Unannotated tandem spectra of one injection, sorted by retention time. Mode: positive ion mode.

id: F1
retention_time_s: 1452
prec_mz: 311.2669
peaks:
  - [91.0434, 79]
  - [105.0619, 89]
  - [107.0859, 81]
  - [109.0600, 65]
  - [117.9268, 39]
  - [119.0801, 79]
  - [129.1156, 70]
  - [150.0259, 100]
  - [151.1137, 54]
  - [172.1092, 74]
  - [202.9226, 30]
  - [276.0771, 68]
  - [277.1537, 46]
  - [293.1971, 63]
  - [294.0903, 70]
  - [294.1796, 53]
  - [308.1058, 44]
  - [309.1649, 56]

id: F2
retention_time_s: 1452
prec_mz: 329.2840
peaks:
  - [95.0778, 5]
  - [96.0867, 5]
  - [100.0380, 7]
  - [107.0850, 4]
  - [131.0770, 10]
  - [133.1001, 7]
  - [143.0765, 5]
  - [184.1261, 5]
  - [217.0312, 7]
  - [269.1969, 6]
  - [271.1562, 6]
  - [288.0292, 5]
  - [302.1154, 5]
  - [311.1649, 9]
  - [311.2675, 100]
  - [312.2737, 10]
  - [313.2579, 9]
  - [327.2966, 29]

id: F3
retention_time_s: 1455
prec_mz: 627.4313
peaks:
  - [95.0818, 1]
  - [105.0647, 2]
  - [267.2701, 4]
  - [268.1173, 2]
  - [281.1279, 2]
  - [307.2654, 1]
  - [402.1772, 3]
  - [403.1685, 1]
  - [411.3118, 2]
  - [429.3185, 25]
  - [430.3232, 8]
  - [431.3257, 1]
  - [493.3796, 28]
  - [494.3832, 8]
  - [507.2930, 1]
  - [545.4025, 1]
  - [625.3970, 2]
  - [627.4346, 100]

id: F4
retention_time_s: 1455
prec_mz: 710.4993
peaks:
  - [95.0763, 10]
  - [133.0871, 24]
  - [265.1555, 8]
  - [275.2743, 13]
  - [295.6897, 9]
  - [313.0889, 10]
  - [316.1166, 34]
  - [353.2321, 11]
  - [399.2440, 23]
  - [421.2461, 14]
  - [567.5150, 15]
  - [691.4628, 42]
  - [692.4648, 19]
  - [692.9793, 10]
  - [693.4714, 12]
  - [695.4465, 9]
  - [708.4833, 100]
  - [708.7221, 8]

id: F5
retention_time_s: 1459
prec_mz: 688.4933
peaks:
  - [105.0672, 12]
  - [109.1024, 14]
  - [133.0869, 10]
  - [265.1577, 12]
  - [327.2850, 53]
  - [328.2852, 18]
  - [337.3069, 14]
  - [345.3005, 100]
  - [346.2984, 13]
  - [353.2133, 10]
  - [373.2712, 11]
  - [381.3299, 11]
  - [397.2551, 13]
  - [399.2553, 18]
  - [415.3066, 11]
  - [421.2538, 12]
  - [442.2726, 11]
  - [672.4688, 16]

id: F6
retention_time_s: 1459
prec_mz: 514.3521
peaks:
  - [105.0682, 8]
  - [107.0485, 69]
  - [108.0430, 21]
  - [119.0817, 8]
  - [121.0773, 5]
  - [307.2509, 7]
  - [325.2522, 64]
  - [326.2538, 13]
  - [343.2596, 5]
  - [357.2677, 10]
  - [372.2658, 6]
  - [443.3022, 5]
  - [461.3041, 100]
  - [462.3081, 30]
  - [463.3185, 13]
  - [495.3553, 7]
  - [498.3236, 14]
  - [514.3544, 41]

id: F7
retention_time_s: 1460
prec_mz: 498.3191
peaks:
  - [105.0699, 31]
  - [107.0497, 36]
  - [108.0444, 100]
  - [109.0503, 9]
  - [130.0459, 9]
  - [271.1479, 15]
  - [282.8574, 6]
  - [335.2552, 5]
  - [355.2614, 23]
  - [357.2498, 6]
  - [359.2027, 5]
  - [371.2634, 7]
  - [402.1485, 5]
  - [417.2795, 5]
  - [461.3053, 7]
  - [481.3751, 5]
  - [495.3430, 5]
  - [496.3137, 8]

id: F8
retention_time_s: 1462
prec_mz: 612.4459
peaks:
  - [291.2336, 5]
  - [317.2257, 7]
  - [335.2362, 28]
  - [336.2384, 7]
  - [353.2492, 16]
  - [371.2473, 6]
  - [379.2610, 16]
  - [397.2776, 16]
  - [415.2880, 12]
  - [433.2954, 6]
  - [541.3835, 15]
  - [559.3997, 100]
  - [560.4023, 42]
  - [561.4001, 8]
  - [577.4006, 8]
  - [595.4189, 17]
  - [596.4145, 8]
  - [612.4491, 43]

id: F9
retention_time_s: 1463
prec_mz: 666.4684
peaks:
  - [95.0787, 23]
  - [105.0652, 21]
  - [109.1059, 14]
  - [133.0850, 33]
  - [277.2250, 21]
  - [293.2914, 18]
  - [327.1899, 12]
  - [337.2922, 12]
  - [366.9948, 12]
  - [523.4744, 14]
  - [524.4769, 18]
  - [524.8069, 13]
  - [647.4396, 57]
  - [648.4479, 30]
  - [648.9374, 12]
  - [649.4362, 25]
  - [664.4596, 100]
  - [666.4732, 19]

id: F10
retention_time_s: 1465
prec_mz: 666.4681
peaks:
  - [95.0814, 25]
  - [105.0700, 31]
  - [109.1053, 20]
  - [133.0792, 44]
  - [265.1652, 28]
  - [275.2720, 28]
  - [277.2119, 17]
  - [337.3112, 22]
  - [353.2056, 18]
  - [381.3263, 21]
  - [397.2439, 36]
  - [441.2501, 21]
  - [523.4703, 26]
  - [647.4417, 83]
  - [648.4177, 33]
  - [652.3994, 17]
  - [664.4615, 100]
  - [666.4647, 26]

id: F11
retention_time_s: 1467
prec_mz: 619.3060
peaks:
  - [105.0359, 8]
  - [121.0585, 9]
  - [265.1638, 8]
  - [277.2134, 17]
  - [297.1860, 7]
  - [321.1490, 46]
  - [321.2381, 27]
  - [322.1344, 8]
  - [362.1797, 17]
  - [491.2854, 28]
  - [492.2811, 9]
  - [523.4140, 12]
  - [540.4548, 11]
  - [603.4071, 100]
  - [603.5793, 10]
  - [604.4105, 36]
  - [605.4122, 15]
  - [617.3879, 85]

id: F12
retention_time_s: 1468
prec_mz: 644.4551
peaks:
  - [95.0818, 61]
  - [97.1012, 34]
  - [109.0986, 83]
  - [133.0846, 56]
  - [275.2643, 74]
  - [316.1934, 38]
  - [337.3075, 42]
  - [343.1323, 100]
  - [344.1504, 33]
  - [345.1298, 67]
  - [346.1404, 32]
  - [353.2074, 52]
  - [381.3434, 42]
  - [384.1629, 30]
  - [547.3494, 31]
  - [591.3843, 37]
  - [641.4528, 33]
  - [642.4189, 47]

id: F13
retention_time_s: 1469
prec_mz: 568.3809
peaks:
  - [91.0553, 14]
  - [105.0658, 22]
  - [133.0927, 18]
  - [270.0324, 19]
  - [291.2242, 21]
  - [321.2610, 17]
  - [353.2603, 15]
  - [354.2459, 14]
  - [371.2522, 28]
  - [514.3229, 100]
  - [515.3395, 32]
  - [516.3530, 20]
  - [517.3307, 21]
  - [550.3583, 50]
  - [551.3665, 20]
  - [552.3709, 17]
  - [555.2550, 14]
  - [566.3700, 14]

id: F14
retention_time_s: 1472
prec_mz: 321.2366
peaks:
  - [105.0644, 10]
  - [107.0682, 23]
  - [263.2341, 12]
  - [279.0794, 17]
  - [283.1019, 4]
  - [283.2446, 7]
  - [285.2281, 21]
  - [302.2167, 19]
  - [303.2194, 12]
  - [305.2737, 28]
  - [307.2253, 6]
  - [319.2989, 12]
  - [321.2332, 100]

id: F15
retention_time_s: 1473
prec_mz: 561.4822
peaks:
  - [95.0854, 10]
  - [119.0853, 8]
  - [127.0689, 8]
  - [133.0924, 10]
  - [289.0356, 8]
  - [293.2112, 12]
  - [305.1916, 8]
  - [335.2417, 13]
  - [341.1597, 11]
  - [357.2764, 24]
  - [383.1973, 12]
  - [386.2755, 9]
  - [407.1559, 8]
  - [433.1540, 8]
  - [507.2843, 11]
  - [508.3826, 11]
  - [543.4390, 9]
  - [561.4893, 100]

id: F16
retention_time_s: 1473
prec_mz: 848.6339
peaks:
  - [117.1074, 24]
  - [299.0604, 35]
  - [309.1905, 25]
  - [343.1384, 51]
  - [350.2551, 30]
  - [355.0710, 48]
  - [371.0924, 100]
  - [381.3301, 38]
  - [407.2732, 34]
  - [450.1903, 25]
  - [465.3300, 28]
  - [468.2960, 25]
  - [471.3147, 26]
  - [522.2166, 26]
  - [551.3228, 27]
  - [798.4167, 26]
  - [832.6011, 55]
  - [833.6024, 91]

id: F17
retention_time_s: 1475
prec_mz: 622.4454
peaks:
  - [95.0812, 67]
  - [109.0981, 47]
  - [133.0879, 20]
  - [265.1659, 24]
  - [277.2175, 20]
  - [309.1843, 25]
  - [321.2191, 23]
  - [353.2043, 22]
  - [397.2422, 47]
  - [491.2878, 26]
  - [492.2962, 20]
  - [540.4534, 40]
  - [541.4406, 21]
  - [545.4051, 63]
  - [603.4100, 100]
  - [604.4114, 31]
  - [620.2787, 19]
  - [620.4351, 94]

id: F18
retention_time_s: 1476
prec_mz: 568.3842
peaks:
  - [105.0644, 32]
  - [109.0924, 22]
  - [110.0595, 31]
  - [121.0603, 34]
  - [133.0884, 30]
  - [279.1613, 34]
  - [283.1700, 23]
  - [291.2355, 51]
  - [309.1863, 23]
  - [335.2509, 26]
  - [353.2385, 26]
  - [355.2728, 35]
  - [371.2605, 69]
  - [499.3818, 100]
  - [514.3220, 25]
  - [517.4060, 51]
  - [550.3458, 26]
  - [566.3345, 39]

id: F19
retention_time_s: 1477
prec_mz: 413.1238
peaks:
  - [268.0694, 2]
  - [330.1202, 3]
  - [339.1086, 2]
  - [340.1189, 2]
  - [341.1157, 9]
  - [356.1259, 5]
  - [357.1328, 4]
  - [367.1206, 10]
  - [368.1221, 7]
  - [369.1232, 3]
  - [384.1150, 5]
  - [385.1255, 4]
  - [394.1010, 3]
  - [395.1177, 12]
  - [396.1261, 6]
  - [411.1176, 4]
  - [411.2800, 2]
  - [413.1271, 100]

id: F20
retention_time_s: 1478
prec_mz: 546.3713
peaks:
  - [103.0527, 19]
  - [105.0610, 17]
  - [117.0691, 19]
  - [121.0590, 19]
  - [133.0854, 25]
  - [271.1626, 20]
  - [273.2263, 19]
  - [291.2299, 100]
  - [299.1870, 22]
  - [309.1827, 23]
  - [317.2263, 17]
  - [335.2683, 29]
  - [355.2601, 36]
  - [357.2712, 21]
  - [397.2436, 19]
  - [491.3165, 33]
  - [530.2977, 23]
  - [544.4188, 20]

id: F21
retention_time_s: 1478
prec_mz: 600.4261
peaks:
  - [95.0840, 40]
  - [97.0947, 36]
  - [109.0981, 100]
  - [121.1031, 41]
  - [133.0838, 54]
  - [275.2632, 27]
  - [293.2914, 40]
  - [303.2264, 54]
  - [309.2105, 44]
  - [327.2064, 31]
  - [337.3088, 65]
  - [371.2361, 49]
  - [381.3365, 27]
  - [397.2315, 46]
  - [411.2755, 83]
  - [441.2628, 29]
  - [581.3934, 27]
  - [598.3718, 33]

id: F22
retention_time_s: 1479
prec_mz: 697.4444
peaks:
  - [105.0692, 9]
  - [109.0750, 7]
  - [321.1494, 97]
  - [322.1526, 11]
  - [323.1656, 9]
  - [339.1580, 11]
  - [362.1720, 13]
  - [399.2875, 100]
  - [400.3004, 35]
  - [401.2784, 9]
  - [661.4542, 7]
  - [662.4172, 6]
  - [663.3703, 7]
  - [677.4139, 6]
  - [679.3805, 5]
  - [694.5454, 7]
  - [695.3787, 17]
  - [695.5966, 8]

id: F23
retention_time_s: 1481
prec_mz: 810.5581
peaks:
  - [121.0636, 14]
  - [133.0929, 12]
  - [284.2021, 10]
  - [291.2291, 10]
  - [293.1083, 8]
  - [303.1969, 8]
  - [323.2545, 8]
  - [335.2305, 12]
  - [355.2595, 23]
  - [725.5241, 11]
  - [743.5214, 9]
  - [761.5421, 25]
  - [779.5186, 8]
  - [793.5227, 21]
  - [794.5552, 12]
  - [795.5258, 11]
  - [797.5508, 12]
  - [810.5488, 100]

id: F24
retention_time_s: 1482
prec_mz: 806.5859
peaks:
  - [100.0734, 16]
  - [108.0104, 15]
  - [113.0216, 13]
  - [121.0651, 25]
  - [307.2573, 13]
  - [340.2518, 13]
  - [347.1879, 13]
  - [355.2616, 12]
  - [363.1955, 12]
  - [404.1859, 13]
  - [531.2900, 12]
  - [673.1794, 12]
  - [772.4089, 13]
  - [789.5600, 28]
  - [790.5599, 45]
  - [791.5503, 16]
  - [793.5421, 44]
  - [806.5842, 100]

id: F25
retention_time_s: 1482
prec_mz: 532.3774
peaks:
  - [105.0668, 34]
  - [115.0519, 45]
  - [142.0706, 68]
  - [143.0803, 24]
  - [251.1360, 11]
  - [277.2164, 30]
  - [321.2420, 25]
  - [322.2457, 19]
  - [403.2304, 38]
  - [404.2312, 51]
  - [477.3304, 17]
  - [491.2682, 17]
  - [496.3478, 12]
  - [514.3290, 49]
  - [515.3563, 100]
  - [517.3232, 17]
  - [529.3647, 14]
  - [530.3364, 13]

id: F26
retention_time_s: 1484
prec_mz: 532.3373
peaks:
  - [103.0487, 1]
  - [109.1046, 1]
  - [115.0530, 5]
  - [142.0641, 13]
  - [143.0693, 3]
  - [277.2119, 2]
  - [318.1802, 1]
  - [355.2704, 1]
  - [403.2394, 5]
  - [404.2419, 2]
  - [498.3007, 1]
  - [512.1071, 1]
  - [514.3340, 4]
  - [515.3419, 7]
  - [516.3379, 2]
  - [529.2968, 2]
  - [530.3225, 2]
  - [532.3418, 100]

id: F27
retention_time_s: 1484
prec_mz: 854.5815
peaks:
  - [111.1214, 25]
  - [133.0932, 45]
  - [335.2408, 44]
  - [352.1961, 25]
  - [384.1682, 28]
  - [394.3425, 25]
  - [404.1873, 36]
  - [413.2816, 25]
  - [420.2001, 32]
  - [423.3279, 28]
  - [435.2582, 26]
  - [559.2483, 38]
  - [574.3749, 25]
  - [837.5597, 39]
  - [838.5687, 26]
  - [839.5408, 42]
  - [841.6033, 34]
  - [854.5746, 100]

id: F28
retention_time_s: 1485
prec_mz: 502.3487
peaks:
  - [91.0468, 34]
  - [93.0679, 21]
  - [103.0580, 30]
  - [105.0653, 36]
  - [108.0441, 23]
  - [117.1469, 15]
  - [121.0666, 65]
  - [133.0897, 34]
  - [289.2607, 17]
  - [291.2303, 100]
  - [292.2300, 32]
  - [299.2311, 24]
  - [317.2337, 21]
  - [341.1954, 18]
  - [343.1430, 39]
  - [353.2109, 17]
  - [459.2712, 39]
  - [485.3374, 17]

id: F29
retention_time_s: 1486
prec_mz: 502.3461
peaks:
  - [91.0511, 28]
  - [103.0532, 16]
  - [105.0667, 17]
  - [107.0703, 11]
  - [109.1091, 11]
  - [121.0676, 35]
  - [133.0798, 14]
  - [283.1796, 11]
  - [291.2303, 100]
  - [292.2306, 31]
  - [309.1825, 12]
  - [335.2546, 18]
  - [336.2572, 10]
  - [347.2173, 18]
  - [353.2104, 10]
  - [355.2383, 12]
  - [397.2446, 12]
  - [500.4169, 11]

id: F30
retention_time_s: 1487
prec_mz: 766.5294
peaks:
  - [107.0835, 2]
  - [121.0687, 2]
  - [133.1023, 3]
  - [273.2219, 2]
  - [291.2270, 5]
  - [292.2365, 2]
  - [335.2668, 2]
  - [336.2732, 2]
  - [423.2965, 2]
  - [491.2618, 2]
  - [509.3140, 2]
  - [746.5309, 3]
  - [749.5018, 21]
  - [750.5116, 11]
  - [751.5126, 3]
  - [763.5583, 8]
  - [764.5581, 4]
  - [766.5283, 100]

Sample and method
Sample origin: Bacteria (unidentified marine isolate)
Acquired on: micrOTOF-Q II
Extract: ethyl acetate
Insecticidal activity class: C
Medium: A1 liquid medium
Method: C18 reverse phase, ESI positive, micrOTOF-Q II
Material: bacterial culture extract
Title: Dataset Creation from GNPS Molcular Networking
